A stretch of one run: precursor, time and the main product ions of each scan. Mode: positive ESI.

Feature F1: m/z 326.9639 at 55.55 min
(98.999 0.064)
(105.017 0.033)
(159.078 0.060)
(175.085 0.037)
(177.180 0.049)
(183.122 0.033)
(195.098 0.082)
(196.198 0.051)
(219.274 0.048)
(223.147 0.095)
(250.972 1.000)
(267.078 0.244)
(267.868 0.058)
(284.114 0.054)
(291.327 0.077)
(299.176 0.050)
(308.669 0.361)
(309.324 0.254)

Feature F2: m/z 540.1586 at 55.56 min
(147.066 0.193)
(149.045 0.492)
(149.062 0.137)
(150.044 0.123)
(151.042 0.340)
(221.084 0.082)
(223.080 0.114)
(225.060 0.094)
(281.051 0.294)
(282.051 0.263)
(283.048 1.000)
(284.049 0.343)
(285.045 0.396)
(299.061 0.188)
(300.062 0.152)
(301.059 0.614)
(302.059 0.208)
(303.056 0.242)
(328.963 0.093)
(330.961 0.111)
(343.015 0.147)
(345.013 0.115)
(346.974 0.122)
(348.971 0.106)
(363.025 0.085)
(417.034 0.238)
(418.034 0.214)
(419.032 0.707)

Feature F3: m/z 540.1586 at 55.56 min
(281.029 0.032)
(282.051 0.041)
(283.060 0.145)
(284.066 0.055)
(285.049 0.069)
(506.274 0.049)
(507.150 0.482)
(522.283 0.090)
(523.180 1.000)

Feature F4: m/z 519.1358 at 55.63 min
(147.066 0.213)
(149.045 0.593)
(167.056 0.069)
(221.084 0.163)
(223.064 0.058)
(225.042 0.068)
(281.051 1.000)
(299.061 0.618)
(326.965 0.186)
(341.017 0.112)
(344.976 0.268)
(359.029 0.069)
(415.038 0.094)

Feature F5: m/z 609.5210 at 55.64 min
(135.025 0.039)
(149.044 0.033)
(171.050 0.048)
(185.059 0.035)
(199.108 0.042)
(201.090 0.040)
(203.122 0.047)
(213.134 0.036)
(227.180 0.045)
(261.199 0.042)
(267.216 0.035)
(269.197 0.055)
(277.226 0.039)
(279.234 1.000)
(285.205 0.085)
(287.220 0.066)
(303.280 0.033)
(305.272 0.255)
(311.238 0.085)
(313.259 0.033)
(355.202 0.041)
(517.515 0.065)
(535.596 0.052)
(573.647 0.040)
(591.584 0.384)

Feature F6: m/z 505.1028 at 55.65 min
(147.066 0.400)
(149.045 1.000)
(150.044 0.135)
(151.041 0.284)
(167.056 0.112)
(221.084 0.206)
(222.085 0.053)
(223.081 0.126)
(239.095 0.051)
(281.051 0.542)
(282.051 0.254)
(283.048 0.641)
(299.061 0.304)
(300.062 0.165)
(301.059 0.433)
(326.964 0.118)
(327.965 0.095)
(328.963 0.284)
(341.017 0.105)
(342.019 0.071)
(343.015 0.208)
(344.975 0.116)
(345.976 0.105)
(346.974 0.337)
(361.026 0.139)
(415.036 0.071)
(416.037 0.100)
(417.034 0.577)

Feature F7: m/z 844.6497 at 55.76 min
(183.995 0.085)
(659.596 0.184)
(661.674 0.031)
(784.612 0.131)
(785.608 0.658)
(786.659 1.000)

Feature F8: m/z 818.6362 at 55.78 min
(184.021 1.000)
(504.428 0.344)
(505.405 0.080)
(552.445 0.052)
(578.392 0.031)
(631.623 0.032)
(632.805 0.054)
(633.731 0.329)
(676.931 0.151)
(677.625 0.338)
(720.671 0.044)
(758.474 0.071)
(759.634 0.246)
(760.685 0.154)
(800.784 0.045)

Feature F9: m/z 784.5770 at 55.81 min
(146.982 0.232)
(184.073 1.000)
(578.524 0.033)
(579.525 0.098)
(599.501 0.031)
(600.504 0.110)
(601.507 0.252)
(724.496 0.057)
(725.500 0.192)
(741.481 0.040)
(784.578 0.167)

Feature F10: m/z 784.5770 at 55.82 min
(184.053 0.126)
(600.670 0.174)
(601.674 0.068)
(723.912 0.150)
(724.680 1.000)
(725.594 0.431)

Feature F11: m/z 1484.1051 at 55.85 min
(690.803 0.213)
(695.569 0.133)
(716.790 0.145)
(720.857 0.213)
(733.780 0.143)
(734.780 0.472)
(735.708 0.820)
(736.781 0.242)
(742.984 0.243)
(749.141 0.449)
(749.850 0.695)
(750.720 1.000)
(752.761 0.129)
(763.572 0.235)
(764.518 0.179)
(766.694 0.334)
(768.610 0.406)
(783.807 0.153)
(784.709 0.123)
(794.723 0.143)
(844.409 0.126)
(875.445 0.111)
(915.530 0.147)
(934.831 0.170)
(1423.381 0.336)
(1424.177 0.144)
(1449.161 0.246)
(1466.233 0.355)

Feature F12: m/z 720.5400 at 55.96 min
(184.073 1.000)
(185.077 0.128)
(186.078 0.032)
(578.519 0.032)
(579.525 0.258)

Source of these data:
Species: Homo sapiens
MS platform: LTQ Orbitrap Velos
Material: Calu-3 2B4 cells
Treatment: mock infection
Method: lipidomics, positive mode
Time: 3 hours
Study: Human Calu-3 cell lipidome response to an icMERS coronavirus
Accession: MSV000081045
